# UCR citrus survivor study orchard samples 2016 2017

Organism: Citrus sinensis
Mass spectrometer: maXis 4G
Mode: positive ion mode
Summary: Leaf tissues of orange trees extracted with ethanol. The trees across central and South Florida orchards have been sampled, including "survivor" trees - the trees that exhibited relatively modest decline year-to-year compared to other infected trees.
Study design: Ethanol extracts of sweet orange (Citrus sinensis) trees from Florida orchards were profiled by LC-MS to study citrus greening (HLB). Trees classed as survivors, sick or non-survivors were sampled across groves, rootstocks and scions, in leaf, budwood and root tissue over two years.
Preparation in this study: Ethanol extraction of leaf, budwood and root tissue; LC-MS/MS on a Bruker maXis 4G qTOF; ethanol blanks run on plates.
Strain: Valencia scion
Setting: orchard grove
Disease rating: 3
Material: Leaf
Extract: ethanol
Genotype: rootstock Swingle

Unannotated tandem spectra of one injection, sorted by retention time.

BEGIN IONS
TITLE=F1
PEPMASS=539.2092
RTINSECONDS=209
435.1642 5
453.1173 4
453.1734 69
454.1775 10
455.1722 4
498.4875 5
507.5023 7
510.0126 4
519.0073 5
539.2113 100
END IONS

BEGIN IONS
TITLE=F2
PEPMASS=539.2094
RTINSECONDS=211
167.0361 16
281.0801 19
287.0537 16
377.0725 20
453.1735 42
454.1846 16
498.4871 32
507.5047 51
510.0034 19
539.2121 100
END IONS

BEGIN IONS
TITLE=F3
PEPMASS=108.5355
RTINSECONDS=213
87.0013 20
95.0322 21
96.0087 100
105.0137 30
END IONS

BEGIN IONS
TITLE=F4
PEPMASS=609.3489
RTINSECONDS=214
151.1114 46
207.0578 26
277.2504 30
289.2514 71
305.2466 38
307.2592 100
308.2651 38
325.2727 53
343.2840 26
349.1378 39
END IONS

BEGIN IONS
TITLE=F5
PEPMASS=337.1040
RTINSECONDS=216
110.0955 4
145.0493 9
157.0541 4
237.0214 5
237.0398 5
259.9576 4
286.1244 5
312.9314 11
317.1157 6
337.1048 100
END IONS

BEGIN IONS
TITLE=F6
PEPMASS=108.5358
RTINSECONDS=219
87.0030 100
98.0135 23
99.0119 23
103.9989 40
END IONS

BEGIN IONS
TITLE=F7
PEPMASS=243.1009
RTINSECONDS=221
128.0643 13
131.0495 22
173.0619 11
174.0691 11
185.0622 17
187.0349 13
189.0557 24
197.0102 13
228.0764 12
243.0981 100
END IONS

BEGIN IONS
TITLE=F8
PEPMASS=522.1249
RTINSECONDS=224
231.0520 7
273.0652 6
274.0703 100
275.0742 12
492.8125 5
498.4925 6
498.9919 7
507.5007 11
508.0006 6
522.1243 69
END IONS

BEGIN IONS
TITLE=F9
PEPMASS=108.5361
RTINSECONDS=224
87.0025 94
88.0045 27
95.0310 25
96.0077 100
105.0160 33
END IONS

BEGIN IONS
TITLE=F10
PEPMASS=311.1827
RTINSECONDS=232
83.0874 13
95.0877 20
205.8817 16
229.0828 14
258.0810 15
271.3208 14
274.9879 14
289.1097 17
301.0901 14
311.1813 100
END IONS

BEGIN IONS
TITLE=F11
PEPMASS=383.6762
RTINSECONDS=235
194.1346 2
313.1450 2
368.6628 4
369.1732 2
369.6843 3
370.1819 2
374.6744 13
375.1697 3
376.6843 2
383.6767 100
END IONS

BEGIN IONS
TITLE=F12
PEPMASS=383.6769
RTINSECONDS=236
130.0676 13
170.0642 7
188.0991 6
341.6768 6
368.6738 8
369.1716 7
370.1750 10
374.6737 30
375.1725 7
383.6782 100
END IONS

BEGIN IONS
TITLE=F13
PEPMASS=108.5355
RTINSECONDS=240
78.0015 100
86.0071 70
87.0024 90
96.0112 87
99.9481 47
105.0940 47
END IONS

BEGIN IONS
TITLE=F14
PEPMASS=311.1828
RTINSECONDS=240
143.1112 20
173.1305 16
222.9549 12
240.9231 16
266.0652 13
275.0725 21
279.9534 13
287.0301 13
309.1291 16
311.1809 100
END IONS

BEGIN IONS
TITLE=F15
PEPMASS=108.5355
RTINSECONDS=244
82.8366 5
87.0024 28
96.0082 17
98.5112 100
102.8646 12
END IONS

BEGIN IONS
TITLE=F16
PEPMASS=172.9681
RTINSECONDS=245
102.9707 5
117.0115 6
122.0182 22
132.0023 12
132.8887 6
142.9862 6
143.9970 6
149.0108 10
150.0128 100
168.0227 12
END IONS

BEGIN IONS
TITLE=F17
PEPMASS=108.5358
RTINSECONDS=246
76.9996 25
84.0142 25
86.0052 32
87.0049 100
96.0078 62
98.8735 12
END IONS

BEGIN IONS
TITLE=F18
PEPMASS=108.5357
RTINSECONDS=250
86.5055 11
87.0046 16
95.5128 8
96.0082 17
97.5392 11
98.5113 100
105.0136 10
106.5409 8
END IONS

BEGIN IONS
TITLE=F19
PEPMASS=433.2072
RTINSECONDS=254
111.0411 4
155.0702 65
156.0740 6
173.0809 17
217.1081 8
345.1193 3
387.0648 4
389.1844 4
431.2332 3
433.2070 100
END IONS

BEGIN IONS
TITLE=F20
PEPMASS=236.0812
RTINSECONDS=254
128.0784 8
133.0541 16
155.0679 34
163.0269 13
181.0405 12
194.0421 9
198.9389 9
214.0591 10
231.9313 9
236.0827 100
END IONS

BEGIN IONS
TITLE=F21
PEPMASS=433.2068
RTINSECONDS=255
155.0491 8
155.0714 44
156.0709 12
173.0795 20
187.0929 13
217.1043 8
227.1285 13
369.8685 9
431.2268 41
433.2054 100
END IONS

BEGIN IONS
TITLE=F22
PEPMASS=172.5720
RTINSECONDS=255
119.9873 8
132.0008 9
142.9831 7
149.0198 4
149.9416 5
150.0145 100
END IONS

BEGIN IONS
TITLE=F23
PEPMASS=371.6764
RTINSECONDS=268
222.9771 2
327.1711 4
331.9056 3
340.6550 4
349.6638 15
350.1658 5
360.0842 3
362.6693 4
363.1749 3
371.6750 100
END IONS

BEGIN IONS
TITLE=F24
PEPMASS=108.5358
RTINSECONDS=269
86.5058 12
89.5077 11
96.0082 35
97.5157 13
98.5116 100
END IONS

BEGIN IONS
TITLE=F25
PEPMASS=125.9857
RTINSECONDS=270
84.9583 100
92.0108 9
102.9697 5
102.9883 13
104.0064 9
125.9839 9
END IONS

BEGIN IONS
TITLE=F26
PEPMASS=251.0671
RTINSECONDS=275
188.9736 67
196.9565 50
203.9291 52
208.8589 65
218.0969 61
219.9387 59
221.0761 61
227.0662 100
232.9312 78
241.9362 57
END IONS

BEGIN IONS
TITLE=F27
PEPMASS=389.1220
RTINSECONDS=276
303.9169 15
333.1242 24
337.8317 16
344.8575 16
359.0750 61
359.8573 16
360.0614 15
361.3947 19
374.1002 29
389.1277 100
END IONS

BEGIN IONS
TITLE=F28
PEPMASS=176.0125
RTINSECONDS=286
84.9553 38
125.0032 65
145.0234 29
147.0394 33
149.0880 46
151.9372 46
159.0112 62
159.9709 44
170.0397 44
176.0131 100
END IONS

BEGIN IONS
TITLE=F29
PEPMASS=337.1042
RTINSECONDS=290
137.0213 6
176.9973 7
279.2380 5
282.0924 17
282.9504 5
287.0749 5
296.0967 5
318.8611 7
330.8888 5
337.1029 100
END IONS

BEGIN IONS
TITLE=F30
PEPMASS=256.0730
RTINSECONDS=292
189.0288 25
195.1353 64
205.0531 29
216.9246 28
229.0482 100
229.0890 34
234.9509 31
236.0376 33
241.0841 28
252.9480 28
END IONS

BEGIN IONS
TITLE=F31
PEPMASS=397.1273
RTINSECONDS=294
202.9974 20
261.0185 11
300.8987 11
303.0798 11
320.8787 11
337.1080 10
362.1077 11
378.8870 14
395.1122 41
397.1222 100
END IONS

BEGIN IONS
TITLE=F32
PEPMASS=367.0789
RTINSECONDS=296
250.8793 11
284.9943 12
329.1543 13
332.2492 11
338.2021 13
345.0664 13
345.9905 13
365.1037 50
365.1407 17
367.0740 100
END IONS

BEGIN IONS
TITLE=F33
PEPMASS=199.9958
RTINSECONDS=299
102.9687 16
128.9541 19
140.9633 15
158.0032 14
168.9928 14
176.0205 15
176.0383 14
176.9829 26
194.9926 23
199.9953 100
END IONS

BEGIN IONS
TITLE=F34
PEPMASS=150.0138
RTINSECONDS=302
98.9702 13
102.0112 12
117.0105 12
121.9654 7
122.0234 18
128.0200 22
145.0229 5
146.0280 8
147.0322 9
150.0152 100
END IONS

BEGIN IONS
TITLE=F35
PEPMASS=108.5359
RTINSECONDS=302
87.0021 5
90.9498 6
96.0055 10
97.5096 9
97.6808 10
98.5134 100
98.6389 8
END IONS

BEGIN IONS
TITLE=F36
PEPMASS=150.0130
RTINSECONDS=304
121.0264 12
127.0127 11
128.0226 14
132.0092 8
132.0362 9
135.1034 5
143.9920 5
146.0331 14
150.0132 100
END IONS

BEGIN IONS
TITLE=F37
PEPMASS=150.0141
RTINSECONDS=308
129.0231 13
132.0012 14
134.0663 16
138.0709 14
140.9512 7
150.0129 100
END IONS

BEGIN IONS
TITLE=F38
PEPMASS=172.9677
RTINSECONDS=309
84.9597 10
125.9820 5
133.9687 6
136.0105 11
150.0123 100
151.9339 4
153.0411 10
170.0488 17
END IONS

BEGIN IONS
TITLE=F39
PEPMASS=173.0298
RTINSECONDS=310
104.0070 9
122.0185 8
132.0043 7
148.0224 8
150.0128 100
151.0155 14
152.0198 6
161.0367 12
162.0000 10
170.0490 23
END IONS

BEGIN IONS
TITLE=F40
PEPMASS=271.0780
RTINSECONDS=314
183.0189 22
194.0202 22
204.0197 35
233.0385 54
241.0509 38
242.0406 33
251.0403 100
252.0618 75
260.0666 28
271.0757 46
END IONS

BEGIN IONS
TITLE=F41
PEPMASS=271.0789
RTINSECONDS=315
224.0408 33
227.0379 37
230.9362 27
233.0427 100
241.0542 33
242.0152 29
242.0424 79
243.0589 58
251.0376 29
252.0438 42
END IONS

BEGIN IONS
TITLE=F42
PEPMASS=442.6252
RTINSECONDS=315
306.0395 15
344.0462 15
389.9577 20
393.0650 24
401.0728 67
403.0740 19
431.1192 83
435.1138 15
440.0501 16
440.1192 100
END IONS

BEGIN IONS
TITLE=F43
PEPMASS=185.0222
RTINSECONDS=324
133.9810 70
142.9848 74
143.0317 55
161.0323 73
162.9734 59
170.0369 70
170.9641 54
172.9701 59
179.0496 100
181.0068 52
END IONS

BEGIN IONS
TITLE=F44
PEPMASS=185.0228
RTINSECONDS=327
74.9299 18
133.9677 13
142.9921 24
161.0318 29
165.9652 15
170.0399 100
173.9495 16
179.0489 41
181.0105 26
182.0516 24
END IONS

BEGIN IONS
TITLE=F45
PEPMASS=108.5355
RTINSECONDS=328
87.0020 16
96.0073 50
97.4016 12
97.5126 14
97.7486 5
98.5112 100
106.5215 7
106.5379 11
END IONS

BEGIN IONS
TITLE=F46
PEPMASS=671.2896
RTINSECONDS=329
234.0202 2
363.6857 2
420.3366 2
431.4184 2
452.0188 2
497.9675 2
522.9578 2
524.8305 2
629.2235 2
671.2892 100
END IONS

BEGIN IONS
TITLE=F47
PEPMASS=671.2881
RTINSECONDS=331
259.0980 12
349.1471 11
399.8109 13
514.1296 10
554.3915 10
573.2698 11
576.7776 11
589.6279 10
633.2374 11
671.2843 100
END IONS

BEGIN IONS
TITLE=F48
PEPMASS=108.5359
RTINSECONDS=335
86.8632 23
87.0054 100
95.0111 36
99.0128 34
105.0114 38
END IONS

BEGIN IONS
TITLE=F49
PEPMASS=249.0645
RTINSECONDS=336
163.0152 36
174.0924 45
188.0257 74
210.0341 34
211.0282 100
220.0291 49
238.0007 39
238.0365 52
240.9429 42
249.0674 47
END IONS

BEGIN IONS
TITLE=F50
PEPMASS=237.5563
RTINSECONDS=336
94.0724 53
95.9969 49
173.0122 46
188.0297 54
218.0339 49
219.0450 100
226.0472 77
227.0667 51
235.0586 74
235.0976 49
END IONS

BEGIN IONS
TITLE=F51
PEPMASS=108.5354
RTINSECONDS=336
87.0042 29
96.0067 5
97.5165 40
98.5108 100
END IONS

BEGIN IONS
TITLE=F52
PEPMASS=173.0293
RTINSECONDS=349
84.9579 12
122.0206 8
125.9814 10
128.9841 10
147.9899 10
150.0142 100
150.8967 7
161.0379 7
165.9654 11
170.0411 25
END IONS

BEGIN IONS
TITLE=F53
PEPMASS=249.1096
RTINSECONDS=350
91.9822 11
154.0157 10
177.1383 10
189.0383 10
190.9852 13
200.9483 10
223.9503 9
227.0391 10
238.0653 12
249.1065 100
END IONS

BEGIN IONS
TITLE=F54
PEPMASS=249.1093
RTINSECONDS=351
79.0527 8
107.0685 13
162.9495 8
166.1176 6
184.9759 7
197.0075 7
216.1109 10
229.0283 7
236.1018 7
249.1099 100
END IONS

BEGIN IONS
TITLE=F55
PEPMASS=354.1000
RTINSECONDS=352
240.0631 7
298.1337 7
303.0376 7
309.8876 7
313.8873 6
331.2756 11
338.4075 7
346.8786 8
349.0569 17
354.0999 100
END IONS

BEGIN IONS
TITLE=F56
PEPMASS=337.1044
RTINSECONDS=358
109.0191 8
201.1599 6
292.9380 6
299.9000 7
308.9167 6
312.9292 10
313.0063 9
314.9303 6
329.9440 6
337.1045 100
END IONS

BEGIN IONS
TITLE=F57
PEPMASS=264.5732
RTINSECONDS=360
162.0611 42
192.9506 51
212.0353 88
226.0319 93
234.0527 69
241.0559 100
243.0481 40
243.9284 42
250.0603 40
253.0659 54
END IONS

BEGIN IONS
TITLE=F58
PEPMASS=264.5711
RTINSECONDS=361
199.2306 24
200.9488 25
216.9621 28
217.0231 49
226.0334 100
234.0454 41
244.0330 33
250.0566 21
255.2584 24
262.0718 36
END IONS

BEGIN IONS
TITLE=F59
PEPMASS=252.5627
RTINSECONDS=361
184.0391 35
193.9474 25
203.9528 29
226.0296 100
234.0489 46
235.0364 69
239.9361 25
241.0522 58
244.0554 26
250.0633 38
END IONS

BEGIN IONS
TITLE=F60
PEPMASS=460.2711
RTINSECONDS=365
119.0850 100
120.0866 6
135.0804 39
281.1376 22
282.1386 6
295.1115 11
350.8806 6
415.2086 66
416.2004 8
460.2722 55
END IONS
